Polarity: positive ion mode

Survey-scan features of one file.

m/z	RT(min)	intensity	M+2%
186.969	0.17	2.4e2	-
186.977	0.20	1.6e2	-
182.963	0.34	1.1e2	-
186.971	0.50	2.4e2	-
182.962	0.56	1.2e2	-
186.976	0.61	1.8e2	-
241.991	0.70	1.2e2	-
182.958	0.72	8.5e2	-
223.984	0.72	7.6e2	-
184.958	0.72	3.7e2	11
200.934	0.72	3.5e2	-
183.960	0.72	3.3e2	-
224.988	0.72	2.9e2	-
398.897	0.72	2.8e2	-
702.784	0.72	2.1e2	-
216.945	0.72	2.0e2	-
432.848	0.72	1.3e2	-
243.010	0.72	1.2e2	-
415.873	0.72	1.1e2	-
198.931	0.73	1.3e3	-
214.910	0.73	1.2e3	-
109.999	0.73	1.1e3	-
458.846	0.73	9.5e2	26
442.870	0.73	6.6e2	40
328.891	0.73	6.0e2	22
572.827	0.73	5.3e2	42
111.009	0.73	5.0e2	-
588.805	0.73	4.3e2	36
474.825	0.73	4.3e2	-
556.849	0.73	3.1e2	64
225.984	0.73	2.7e2	-
312.914	0.73	2.7e2	-
128.019	0.73	2.6e2	-
200.970	0.73	2.6e2	-
400.896	0.73	2.5e2	42
110.261	0.73	2.4e2	-
414.874	0.73	2.4e2	-
416.873	0.73	2.2e2	-
110.315	0.73	2.2e2	-
686.807	0.73	1.9e2	-
426.894	0.73	1.5e2	-
114.988	0.73	1.4e2	-
399.900	0.73	1.4e2	-
642.838	0.73	1.4e2	-
688.797	0.73	1.3e2	-
654.833	0.73	1.3e2	-
670.823	0.73	1.3e2	-
201.971	0.73	1.1e2	-
202.969	0.73	1.1e2	-
382.921	0.73	1.1e2	-
125.982	0.74	7.2e2	-
344.868	0.74	5.1e2	-
112.005	0.74	4.9e2	-
199.938	0.74	4.1e2	-
239.963	0.74	2.3e2	-
151.034	0.74	2.3e2	-
528.856	0.74	1.5e2	-
604.792	0.74	1.4e2	-
544.836	0.74	1.3e2	69
718.766	0.74	1.3e2	60
462.841	0.74	1.1e2	-
146.163	0.75	2.1e2	-
320.860	0.77	1.5e3	44
338.839	0.77	4.0e2	-
236.902	0.77	2.7e2	-
336.838	0.78	9.2e2	-
404.823	0.78	2.2e2	-
578.703	0.78	2.1e2	-
410.781	0.78	1.9e2	-
490.784	0.78	1.7e2	-
212.839	0.79	5.4e2	-
380.760	0.79	4.6e2	-
504.763	0.79	4.1e2	-
488.783	0.79	3.4e2	-
420.798	0.79	2.7e2	-
916.546	0.79	1.6e2	-
662.667	0.79	1.6e2	-
914.552	0.79	1.6e2	-
830.585	0.79	1.5e2	-
932.537	0.79	1.4e2	-
1014.497	0.79	1.3e2	-
1082.479	0.79	1.3e2	-
1098.469	0.79	1.2e2	-
756.644	0.79	2.2e2	-
1046.494	0.79	2.1e2	-
588.723	0.79	2.0e2	-
572.745	0.79	1.9e2	-
656.707	0.79	1.8e2	-
1130.458	0.79	1.8e2	-
740.669	0.79	1.8e2	-
924.559	0.79	1.6e2	-
952.516	0.79	1.6e2	-
506.758	0.79	1.6e2	-
784.591	0.79	1.5e2	-
674.683	0.79	1.4e2	-
758.642	0.79	1.3e2	-
1290.376	0.79	1.3e2	-
1122.440	0.79	1.3e2	-
694.674	0.79	1.3e2	-
658.707	0.79	1.2e2	-
